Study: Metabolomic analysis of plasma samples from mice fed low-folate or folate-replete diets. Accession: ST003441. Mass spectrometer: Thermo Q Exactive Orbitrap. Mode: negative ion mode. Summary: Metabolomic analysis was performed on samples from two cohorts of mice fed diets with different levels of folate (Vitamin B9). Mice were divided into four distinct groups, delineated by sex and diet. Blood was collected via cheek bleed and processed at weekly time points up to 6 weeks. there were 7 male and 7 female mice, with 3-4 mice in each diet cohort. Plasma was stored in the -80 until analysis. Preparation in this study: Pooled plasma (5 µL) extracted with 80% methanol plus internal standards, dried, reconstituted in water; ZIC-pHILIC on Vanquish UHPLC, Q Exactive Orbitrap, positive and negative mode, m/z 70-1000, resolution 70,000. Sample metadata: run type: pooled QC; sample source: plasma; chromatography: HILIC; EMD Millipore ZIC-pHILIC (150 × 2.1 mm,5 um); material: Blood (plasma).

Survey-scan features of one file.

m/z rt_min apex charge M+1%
222.036 10.07 4.3e4 - -
474.147 10.07 4.3e4 - -
92.048 10.09 3.3e5 - -
136.038 10.09 3.2e5 - -
136.044 10.09 1.9e5 - -
119.017 10.09 1.8e5 - -
297.071 10.09 1.6e5 - -
154.013 10.09 1.6e5 - -
115.004 10.09 1.2e5 - -
479.158 10.09 1.0e5 - -
139.045 10.09 9.3e4 - -
174.997 10.09 4.7e4 - -
320.092 10.09 4.4e4 - -
194.005 10.09 4.3e4 - -
78.959 10.09 4.1e4 - -
284.038 10.09 3.7e4 - -
133.028 10.11 2.0e5 - -
388.984 10.11 1.7e5 - -
292.062 10.11 1.4e5 - -
119.030 10.11 1.0e5 - -
383.974 10.11 7.2e4 - -
311.007 10.11 7.0e4 - -
243.063 10.11 4.6e4 - -
466.961 10.11 3.5e4 - -
199.016 10.13 9.7e4 - -
163.025 10.13 7.0e4 - -
331.037 10.13 5.0e4 - -
156.031 10.15 8.8e4 - -
624.148 10.15 5.8e4 - -
240.001 10.15 5.5e4 - -
294.766 10.15 3.8e4 - -
254.035 10.17 1.3e5 - -
192.989 10.17 1.2e5 - -
404.939 10.17 7.5e4 - -
202.036 10.17 6.1e4 - -
241.005 10.17 5.0e4 - -
221.067 10.17 3.8e4 - -
343.021 10.17 3.6e4 - -
335.063 10.17 3.5e4 - -
326.962 10.19 3.1e5 - -
248.984 10.19 2.5e5 - -
229.012 10.19 1.7e5 - -
212.963 10.19 1.6e5 - -
264.041 10.19 7.8e4 - -
274.971 10.19 7.3e4 - -
154.999 10.19 6.8e4 - -
241.095 10.19 5.6e4 - -
278.053 10.19 4.7e4 - -
140.942 10.21 1.8e5 - -
423.092 10.21 1.3e5 - -
268.087 10.21 1.0e5 - -
254.940 10.21 7.2e4 - -
222.924 10.21 6.8e4 - -
262.926 10.21 6.3e4 - -
256.071 10.21 4.8e4 - -
343.996 10.21 4.0e4 - -
237.929 10.23 3.1e5 1 21
332.918 10.23 2.5e5 1 15
218.919 10.23 2.4e5 - -
238.927 10.23 2.0e5 - -
78.959 10.23 1.8e5 - -
297.896 10.23 1.7e5 - -
159.952 10.23 1.0e5 - -
315.907 10.23 8.9e4 - -
204.914 10.23 7.1e4 - -
160.950 10.23 7.1e4 - -
102.957 10.23 6.4e4 - -
316.904 10.23 6.0e4 - -
184.939 10.23 5.9e4 - -
142.949 10.23 5.8e4 - -
488.873 10.23 5.4e4 - -
340.904 10.23 5.3e4 - -
162.957 10.23 4.4e4 - -
470.862 10.23 4.3e4 - -
316.982 10.23 4.2e4 - -
258.912 10.23 3.8e4 - -
290.100 10.23 3.7e4 - -
648.202 10.23 3.6e4 - -
374.875 10.24 2.2e5 1 24
392.885 10.24 2.0e5 1 21
410.896 10.24 1.4e5 - -
298.894 10.24 1.1e5 - -
265.148 10.24 6.6e4 - -
180.935 10.24 5.1e4 - -
208.922 10.24 4.6e4 - -
378.069 10.24 4.1e4 - -
284.137 10.24 3.6e4 - -
139.007 10.26 3.4e5 - -
203.835 10.26 2.1e5 - -
73.030 10.26 1.8e5 - -
277.057 10.26 7.5e4 - -
272.884 10.26 4.5e4 - -
147.041 10.26 4.4e4 - -
120.997 10.26 3.9e4 - -
296.087 10.30 3.4e5 - -
164.057 10.30 2.1e5 - -
190.018 10.30 1.5e5 - -
318.069 10.30 8.6e4 - -
312.061 10.30 3.6e4 - -
166.015 10.32 2.3e5 - -
122.025 10.32 1.6e5 - -
256.094 10.32 1.1e5 - -
363.984 10.32 6.6e4 - -
136.992 10.32 5.2e4 - -
467.142 10.32 5.0e4 - -
411.091 10.32 4.8e4 - -
115.044 10.32 4.7e4 - -
377.205 10.32 4.4e4 - -
203.068 10.34 2.8e5 1 7
112.041 10.34 2.3e5 - -
185.057 10.34 2.1e5 - -
210.029 10.34 2.0e5 - -
96.978 10.34 1.7e5 - -
133.015 10.34 1.2e5 - -
286.913 10.34 1.2e5 - -
225.050 10.34 8.2e4 - -
210.932 10.34 8.2e4 - -
197.958 10.34 5.1e4 - -
288.910 10.34 5.0e4 - -
141.067 10.34 4.5e4 - -
193.036 10.36 3.4e5 - -
173.958 10.36 3.4e5 - -
357.105 10.36 1.2e5 - -
156.944 10.36 1.2e5 - -
232.011 10.36 1.0e5 - -
370.870 10.36 5.1e4 - -
297.091 10.36 3.7e4 - -
155.947 10.38 1.7e5 - -
396.866 10.38 4.6e4 - -
250.008 10.38 4.0e4 - -
175.025 10.40 4.5e5 1 6
174.955 10.40 2.2e5 - -
222.008 10.40 2.1e5 - -
198.955 10.40 1.9e5 - -
310.903 10.40 1.6e5 - -
251.004 10.40 1.4e5 - -
96.970 10.40 1.4e5 - -
328.982 10.40 1.0e5 - -
234.922 10.40 9.6e4 - -
103.004 10.40 6.4e4 - -
157.015 10.40 5.8e4 - -
243.099 10.40 5.6e4 - -
325.114 10.40 5.0e4 - -
313.932 10.40 4.6e4 - -
296.039 10.40 3.9e4 - -
292.892 10.42 2.7e5 - -
233.925 10.42 1.3e5 - -
220.937 10.42 5.7e4 - -
398.973 10.42 4.3e4 - -
260.024 10.44 7.5e4 - -
206.047 10.44 6.7e4 - -
328.926 10.44 5.0e4 - -
234.933 10.44 3.7e4 - -
298.914 10.46 9.8e4 1 18
134.973 10.46 9.8e4 - -
228.932 10.46 9.0e4 - -
258.039 10.46 6.5e4 - -
134.961 10.46 5.5e4 - -
174.963 10.46 5.4e4 - -
320.896 10.46 5.2e4 - -
293.892 10.46 4.6e4 - -
168.991 10.46 4.3e4 - -
172.026 10.46 3.8e4 - -
336.899 10.48 2.0e5 1 25
179.057 10.48 1.5e5 - -
194.940 10.48 1.3e5 - -
122.968 10.48 8.8e4 - -
257.925 10.48 7.5e4 - -
406.903 10.48 5.8e4 - -
335.903 10.48 5.3e4 - -
294.889 10.48 3.9e4 - -
244.906 10.48 3.7e4 - -
380.863 10.48 3.5e4 - -
205.833 10.50 2.4e5 - -
162.961 10.50 1.4e5 - -
276.932 10.50 9.4e4 - -
389.986 10.50 8.3e4 - -
188.940 10.50 7.3e4 - -
280.904 10.50 6.5e4 - -
259.921 10.50 4.9e4 - -
222.916 10.50 4.6e4 - -
313.005 10.50 4.5e4 - -
140.966 10.50 4.5e4 - -
88.012 10.50 3.7e4 - -
111.009 10.52 3.4e5 - -
520.941 10.52 6.9e4 1 30
460.974 10.52 6.7e4 - -
188.987 10.52 6.7e4 - -
408.993 10.52 6.1e4 - -
180.959 10.52 5.6e4 - -
156.955 10.52 5.6e4 - -
130.999 10.52 5.3e4 - -
206.997 10.52 3.8e4 - -
209.031 10.54 4.3e5 1 7
99.009 10.54 2.4e5 - -
231.052 10.54 9.1e4 - -
294.994 10.54 6.4e4 - -
275.032 10.54 4.3e4 - -
390.982 10.56 3.1e5 1 13
258.921 10.56 2.9e5 - -
85.030 10.56 2.6e5 - -
442.963 10.56 2.1e5 1 22
253.051 10.56 1.4e5 - -
71.014 10.56 8.4e4 - -
358.881 10.56 8.0e4 - -
364.986 10.56 6.4e4 - -
140.978 10.56 5.7e4 - -
105.936 10.58 1.9e5 - -
282.108 10.58 1.1e5 - -
284.975 10.58 1.0e5 - -
83.014 10.58 9.9e4 - -
152.981 10.58 9.1e4 - -
468.960 10.58 7.8e4 - -
255.060 10.58 7.0e4 - -
260.126 10.60 3.8e5 1 11
260.999 10.60 3.6e5 - -
233.078 10.60 3.6e5 1 8
107.934 10.60 1.1e5 - -
207.831 10.60 1.0e5 - -
265.006 10.60 9.9e4 - -
300.992 10.60 5.9e4 - -
145.007 10.60 4.9e4 - -
366.964 10.60 3.8e4 - -
312.110 10.60 3.5e4 - -
120.013 10.62 1.5e5 - -
269.013 10.62 1.1e5 - -
307.152 10.62 8.3e4 - -
243.024 10.64 3.7e5 - -
396.958 10.64 1.4e5 1 21
124.020 10.64 7.2e4 - -
74.994 10.64 4.9e4 - -
262.995 10.64 3.7e4 - -
247.031 10.66 4.1e5 - -
140.012 10.66 2.5e5 - -
145.008 10.66 8.7e4 - -
145.019 10.66 6.9e4 - -
145.062 10.66 5.4e4 - -
151.985 10.66 4.3e4 - -
101.028 10.66 4.2e4 - -
344.977 10.68 3.1e5 1 13
105.038 10.68 1.9e5 - -
206.989 10.68 1.4e5 - -
168.051 10.68 7.7e4 - -
313.019 10.68 7.7e4 - -
272.961 10.68 4.4e4 - -
335.000 10.68 4.3e4 - -
332.993 10.68 4.1e4 - -
356.983 10.68 3.8e4 - -
182.971 10.68 3.8e4 - -
150.031 10.70 4.6e5 - -
166.997 10.70 3.7e5 - -
422.954 10.70 1.1e5 - -
318.980 10.70 5.8e4 - -
474.935 10.70 5.2e4 - -
266.999 10.70 4.9e4 - -
503.162 10.70 4.8e4 - -
249.027 10.70 4.1e4 - -
296.123 10.72 8.0e4 - -
343.981 10.72 7.0e4 - -
244.911 10.72 3.7e4 - -
78.959 10.74 2.5e5 - -
326.966 10.74 6.4e4 - -
242.913 10.74 5.2e4 - -
274.141 10.76 4.3e5 1 13
260.089 10.76 1.7e5 - -
372.972 10.76 1.3e5 - -
264.974 10.76 9.1e4 - -
201.052 10.76 8.7e4 - -
450.949 10.76 5.1e4 - -
224.916 10.76 4.4e4 - -
167.998 10.76 4.3e4 - -
217.120 10.76 3.5e4 - -
312.892 10.78 3.9e5 - -
135.030 10.78 2.2e5 - -
330.903 10.78 1.4e5 - -
294.881 10.78 1.1e5 - -
239.035 10.78 1.1e5 - -
196.929 10.78 9.2e4 - -
338.888 10.78 7.8e4 - -
335.063 10.78 6.6e4 - -
253.924 10.78 5.2e4 - -
236.910 10.78 4.6e4 - -
323.063 10.78 4.5e4 - -
176.943 10.78 4.5e4 - -
298.878 10.78 3.9e4 - -
356.899 10.78 3.8e4 - -
219.063 10.78 3.6e4 - -
229.012 10.80 2.9e5 - -
284.948 10.80 1.9e5 - -
259.013 10.80 1.5e5 - -
261.029 10.80 1.0e5 - -
390.869 10.80 9.3e4 - -
372.859 10.80 6.2e4 - -
274.003 10.80 5.9e4 - -
374.961 10.80 4.9e4 - -
372.119 10.80 4.1e4 - -
314.959 10.80 3.6e4 - -
374.848 10.82 1.8e5 1 18
330.954 10.82 1.4e5 - -
316.878 10.82 7.0e4 - -
326.990 10.82 6.7e4 - -
366.975 10.82 4.9e4 - -
574.799 10.82 4.1e4 - -
410.920 10.82 3.7e4 - -
325.079 10.82 3.7e4 - -
355.089 10.82 3.6e4 - -
296.870 10.84 3.0e5 - -
298.025 10.84 1.3e5 - -
288.997 10.84 9.3e4 - -
237.903 10.84 8.2e4 - -
280.910 10.84 8.1e4 - -
256.911 10.84 7.8e4 - -
238.900 10.84 6.0e4 - -
525.994 10.84 4.5e4 - -
394.847 10.86 4.5e5 1 9
139.007 10.86 2.4e5 - -
103.004 10.86 2.1e5 - -
454.840 10.86 1.9e5 - -
255.913 10.86 1.0e5 - -
330.880 10.86 9.3e4 - -
360.877 10.86 8.7e4 - -
335.880 10.86 8.5e4 - -
307.008 10.86 6.8e4 - -
194.997 10.86 6.6e4 - -
632.785 10.86 5.6e4 - -
256.918 10.86 5.0e4 - -
436.804 10.86 4.9e4 - -
289.040 10.86 4.4e4 - -
514.780 10.86 4.3e4 - -
178.885 10.86 4.1e4 - -
193.036 10.88 3.8e5 - -
198.918 10.88 3.4e5 - -
135.030 10.88 2.9e5 - -
333.060 10.88 2.5e5 - -
534.805 10.88 2.3e5 - -
474.814 10.88 2.1e5 - -
196.951 10.88 8.2e4 - -
458.854 10.88 7.2e4 - -
357.000 10.88 7.2e4 - -
376.837 10.88 6.9e4 - -
610.803 10.88 6.3e4 - -
630.821 10.88 5.1e4 - -
454.814 10.88 5.1e4 - -
654.766 10.88 4.9e4 - -
556.788 10.88 4.7e4 - -
135.945 10.88 4.6e4 - -
167.002 10.88 4.3e4 - -
428.858 10.88 4.2e4 - -
554.781 10.88 4.1e4 - -
136.992 10.88 4.0e4 - -
352.891 10.88 3.9e4 - -
540.802 10.88 3.7e4 - -
115.004 10.90 4.2e5 - -
259.023 10.90 2.9e5 - -
163.025 10.90 1.5e5 - -
532.844 10.90 1.1e5 - -
196.895 10.90 8.5e4 - -
390.901 10.90 8.2e4 - -
336.877 10.90 6.0e4 - -
510.861 10.90 5.4e4 - -
277.034 10.90 5.0e4 - -
576.763 10.90 4.5e4 - -
432.858 10.90 4.3e4 - -
96.995 10.90 4.1e4 - -
552.803 10.90 3.8e4 - -
652.802 10.90 3.7e4 - -
752.746 10.90 3.6e4 - -
158.926 10.92 4.1e5 - -
412.883 10.92 4.0e5 - -
80.965 10.92 2.5e5 - -
436.829 10.92 2.2e5 - -
98.974 10.92 8.7e4 - -
378.888 10.92 8.4e4 - -
96.973 10.92 6.9e4 - -
504.012 10.92 6.1e4 - -
496.795 10.92 6.0e4 - -
96.972 10.92 5.8e4 - -
197.013 10.92 5.7e4 - -
572.792 10.92 5.6e4 - -
518.820 10.92 5.6e4 - -
652.759 10.92 4.3e4 - -
412.871 10.94 1.3e5 1 20
221.061 10.94 1.2e5 - -
406.035 10.94 6.0e4 - -
398.887 10.94 5.7e4 - -
340.877 10.94 4.7e4 - -
450.839 10.94 4.6e4 - -
105.019 10.95 1.8e5 - -
434.865 10.95 1.8e5 - -
168.991 10.95 1.4e5 - -
133.008 10.95 1.1e5 - -
467.092 10.95 6.5e4 - -
296.896 10.95 5.8e4 - -
438.854 10.95 5.0e4 - -
182.965 10.95 4.1e4 - -
76.970 10.97 4.3e5 - -
132.973 10.97 8.2e4 - -
321.064 10.97 4.8e4 - -
230.992 10.97 4.1e4 - -
238.977 10.99 2.6e5 - -
